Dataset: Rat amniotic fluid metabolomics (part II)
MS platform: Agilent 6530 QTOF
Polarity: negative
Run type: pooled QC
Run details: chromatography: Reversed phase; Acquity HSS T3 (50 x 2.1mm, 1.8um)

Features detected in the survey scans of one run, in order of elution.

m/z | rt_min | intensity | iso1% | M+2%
215.035 | 4.57 | 1.3e3 | - | -
128.036 | 4.57 | 1.2e3 | - | -
203.002 | 4.58 | 2.0e3 | - | -
232.916 | 4.58 | 1.4e3 | - | -
248.963 | 4.59 | 1.7e3 | - | -
146.982 | 4.62 | 1.6e3 | - | -
138.056 | 4.63 | 1.5e3 | - | -
248.986 | 4.69 | 2.3e3 | - | -
162.838 | 4.69 | 1.3e3 | - | -
343.071 | 4.69 | 4.0e3 | 21 | -
349.087 | 4.69 | 3.2e3 | - | -
411.058 | 4.69 | 1.9e3 | - | -
339.059 | 4.69 | 1.6e3 | - | -
433.145 | 4.69 | 1.5e3 | - | -
160.842 | 4.69 | 1.4e3 | - | -
85.067 | 4.69 | 1.3e3 | - | -
495.118 | 4.69 | 1.1e3 | - | -
327.001 | 4.70 | 3.0e3 | 14 | -
427.128 | 4.70 | 1.4e3 | - | -
417.074 | 4.70 | 1.0e3 | - | -
241.069 | 4.71 | 3.0e3 | - | -
333.029 | 4.71 | 1.4e3 | - | -
225.045 | 4.71 | 1.3e3 | - | -
255.001 | 4.72 | 1.4e3 | - | -
309.119 | 4.72 | 1.0e3 | - | -
265.031 | 4.73 | 4.3e3 | 11 | -
330.096 | 4.73 | 1.1e3 | - | -
179.054 | 4.74 | 1.8e3 | - | -
394.989 | 4.77 | 1.1e3 | - | -
246.039 | 4.77 | 1.1e3 | - | -
248.979 | 4.79 | 1.8e3 | - | -
333.021 | 4.82 | 1.1e3 | - | -
188.034 | 4.89 | 2.3e3 | - | -
215.033 | 4.90 | 1.4e3 | - | -
121.030 | 4.91 | 1.2e3 | - | -
233.121 | 4.93 | 1.1e3 | - | -
130.085 | 4.94 | 1.4e3 | - | -
300.106 | 4.98 | 1.4e3 | - | -
303.108 | 5.01 | 1.3e3 | - | -
315.096 | 5.02 | 3.3e3 | 16 | -
146.982 | 5.04 | 1.2e3 | - | -
230.103 | 5.05 | 3.0e3 | 18 | -
255.233 | 5.05 | 1.0e3 | - | -
136.863 | 5.11 | 1.0e3 | - | -
130.963 | 5.12 | 1.3e3 | - | -
329.091 | 5.22 | 1.0e3 | - | -
261.103 | 5.23 | 3.8e3 | 16 | 15
259.106 | 5.23 | 1.0e3 | - | -
222.016 | 5.24 | 1.1e3 | - | -
207.050 | 5.25 | 1.5e3 | - | -
324.953 | 5.27 | 1.0e3 | - | -
402.971 | 5.27 | 1.0e3 | - | -
256.965 | 5.28 | 2.2e3 | - | -
249.051 | 5.28 | 2.1e3 | - | -
359.034 | 5.28 | 1.5e3 | - | -
207.047 | 5.29 | 1.4e3 | - | -
341.000 | 5.29 | 9.9e2 | - | -
196.996 | 5.29 | 4.1e3 | - | -
334.982 | 5.29 | 2.6e3 | - | -
273.012 | 5.29 | 2.4e3 | - | -
222.014 | 5.29 | 1.0e3 | - | -
202.071 | 5.29 | 9.5e2 | - | -
196.000 | 5.31 | 1.0e3 | - | -
347.114 | 5.32 | 1.1e3 | - | -
235.926 | 5.34 | 1.0e3 | - | -
163.039 | 5.34 | 1.0e3 | - | -
207.931 | 5.37 | 1.3e3 | - | -
130.961 | 5.39 | 9.9e2 | - | -
242.013 | 5.40 | 1.0e3 | - | -
215.031 | 5.47 | 9.6e2 | - | -
199.057 | 5.48 | 1.6e3 | - | -
178.974 | 5.50 | 1.2e3 | - | -
146.981 | 5.50 | 9.9e2 | - | -
280.965 | 5.50 | 1.7e3 | - | -
363.143 | 5.51 | 1.0e3 | - | -
448.948 | 5.51 | 9.8e2 | - | -
130.963 | 5.54 | 1.3e3 | - | -
300.902 | 5.55 | 1.0e3 | - | -
151.040 | 5.62 | 1.8e3 | - | -
479.114 | 5.65 | 1.6e3 | 23 | -
130.087 | 5.66 | 1.5e3 | - | -
146.982 | 5.70 | 9.7e2 | - | -
230.956 | 5.70 | 9.3e2 | - | -
213.982 | 5.72 | 1.3e3 | - | -
957.970 | 5.74 | 1.4e3 | - | -
113.989 | 5.74 | 9.8e2 | - | -
188.092 | 5.77 | 3.7e3 | 16 | -
215.034 | 5.77 | 1.3e3 | - | -
332.124 | 5.78 | 2.5e3 | - | -
213.984 | 5.80 | 1.4e3 | - | -
190.929 | 5.83 | 1.2e3 | - | -
336.073 | 5.90 | 9.8e2 | - | -
283.264 | 5.90 | 1.1e3 | - | -
197.024 | 5.95 | 1.5e3 | - | -
378.918 | 5.99 | 1.1e3 | - | -
175.959 | 5.99 | 9.5e2 | - | -
197.022 | 6.00 | 1.5e3 | - | -
136.863 | 6.00 | 9.6e2 | - | -
283.264 | 6.01 | 1.0e3 | - | -
178.976 | 6.06 | 1.8e3 | - | -
191.023 | 6.08 | 1.7e3 | - | -
199.058 | 6.13 | 3.2e3 | - | -
189.030 | 6.13 | 1.8e3 | - | -
132.075 | 6.14 | 1.4e3 | - | -
197.024 | 6.15 | 1.3e3 | - | -
279.057 | 6.26 | 1.4e3 | - | -
311.068 | 6.27 | 1.9e3 | - | -
158.082 | 6.30 | 1.9e3 | - | -
191.021 | 6.34 | 1.5e3 | - | -
397.106 | 6.34 | 1.5e3 | - | -
429.116 | 6.35 | 2.1e3 | - | -
189.029 | 6.35 | 1.6e3 | - | -
419.086 | 6.36 | 9.8e2 | - | -
304.914 | 6.37 | 1.5e3 | - | -
199.058 | 6.38 | 2.9e3 | - | -
207.052 | 6.40 | 1.4e3 | - | -
255.233 | 6.40 | 9.8e2 | - | -
190.050 | 6.43 | 9.4e2 | - | -
317.075 | 6.45 | 1.5e3 | - | -
179.055 | 6.46 | 9.6e2 | - | -
338.090 | 6.50 | 1.4e3 | - | -
207.051 | 6.50 | 1.2e3 | - | -
92.928 | 6.52 | 9.4e2 | - | -
338.087 | 6.53 | 1.5e3 | - | -
189.044 | 6.55 | 1.2e3 | - | -
130.962 | 6.58 | 1.2e3 | - | -
255.233 | 6.58 | 9.9e2 | - | -
413.122 | 6.60 | 3.2e3 | 19 | -
283.133 | 6.60 | 2.8e3 | - | -
381.111 | 6.60 | 1.7e3 | - | -
403.094 | 6.60 | 1.2e3 | - | -
209.065 | 6.65 | 9.3e2 | - | -
283.082 | 6.68 | 2.5e3 | 20 | -
273.091 | 6.72 | 1.4e3 | - | -
215.033 | 6.73 | 1.5e3 | - | -
197.024 | 6.73 | 1.2e3 | - | -
102.957 | 6.77 | 2.9e3 | - | -
207.049 | 6.77 | 1.0e3 | - | -
304.914 | 6.78 | 1.5e3 | - | -
172.097 | 6.80 | 2.4e3 | - | -
178.975 | 6.80 | 1.9e3 | - | -
232.916 | 6.80 | 1.9e3 | - | -
310.931 | 6.80 | 2.3e3 | - | -
166.924 | 6.84 | 1.7e3 | - | -
175.052 | 6.84 | 1.2e3 | - | -
300.901 | 6.85 | 9.8e2 | - | -
192.066 | 6.91 | 1.9e3 | - | -
146.981 | 6.93 | 9.5e2 | - | -
199.016 | 6.97 | 1.3e3 | - | -
138.020 | 6.98 | 1.3e3 | - | -
190.928 | 6.98 | 1.2e3 | - | -
130.962 | 6.99 | 1.5e3 | - | -
146.938 | 7.02 | 9.5e2 | - | -
233.042 | 7.04 | 2.3e3 | - | -
268.065 | 7.04 | 1.1e3 | - | -
170.943 | 7.05 | 9.4e2 | - | -
211.061 | 7.06 | 1.1e3 | - | -
235.925 | 7.07 | 1.1e3 | - | -
240.084 | 7.14 | 1.2e3 | - | -
130.086 | 7.14 | 1.1e3 | - | -
130.964 | 7.15 | 1.1e3 | - | -
300.901 | 7.18 | 1.2e3 | - | -
179.055 | 7.18 | 1.1e3 | - | -
175.959 | 7.19 | 1.0e3 | - | -
197.022 | 7.20 | 1.4e3 | - | -
136.863 | 7.25 | 9.3e2 | - | -
248.961 | 7.25 | 2.1e3 | - | -
207.050 | 7.30 | 1.2e3 | - | -
457.114 | 7.35 | 9.6e2 | - | -
204.066 | 7.37 | 3.1e3 | - | -
457.119 | 7.38 | 1.0e3 | - | -
372.901 | 7.39 | 9.5e2 | - | -
403.093 | 7.40 | 2.1e3 | 28 | 34
429.087 | 7.40 | 1.8e3 | - | -
435.104 | 7.40 | 1.6e3 | - | -
197.023 | 7.41 | 1.2e3 | - | -
497.074 | 7.41 | 1.0e3 | - | -
191.020 | 7.42 | 1.1e3 | - | -
233.020 | 7.43 | 1.9e3 | - | -
222.991 | 7.44 | 1.2e3 | - | -
165.033 | 7.46 | 4.8e3 | - | -
208.062 | 7.47 | 9.9e2 | - | -
238.931 | 7.50 | 9.6e2 | - | -
130.963 | 7.51 | 1.2e3 | - | -
166.924 | 7.55 | 1.6e3 | - | -
207.051 | 7.55 | 1.1e3 | - | -
304.914 | 7.56 | 1.7e3 | - | -
197.025 | 7.58 | 1.1e3 | - | -
255.232 | 7.59 | 1.1e3 | - | -
559.155 | 7.60 | 3.1e3 | 25 | 40
569.186 | 7.60 | 1.7e3 | 30 | -
152.979 | 7.60 | 9.4e2 | - | -
421.136 | 7.61 | 2.1e3 | 20 | -
375.131 | 7.62 | 1.2e3 | - | -
144.045 | 7.63 | 1.2e3 | - | -
181.017 | 7.64 | 1.4e3 | - | -
197.022 | 7.66 | 9.7e2 | - | -
374.221 | 7.67 | 4.8e3 | 24 | 40
274.072 | 7.68 | 1.5e3 | - | -
372.901 | 7.68 | 1.0e3 | - | -
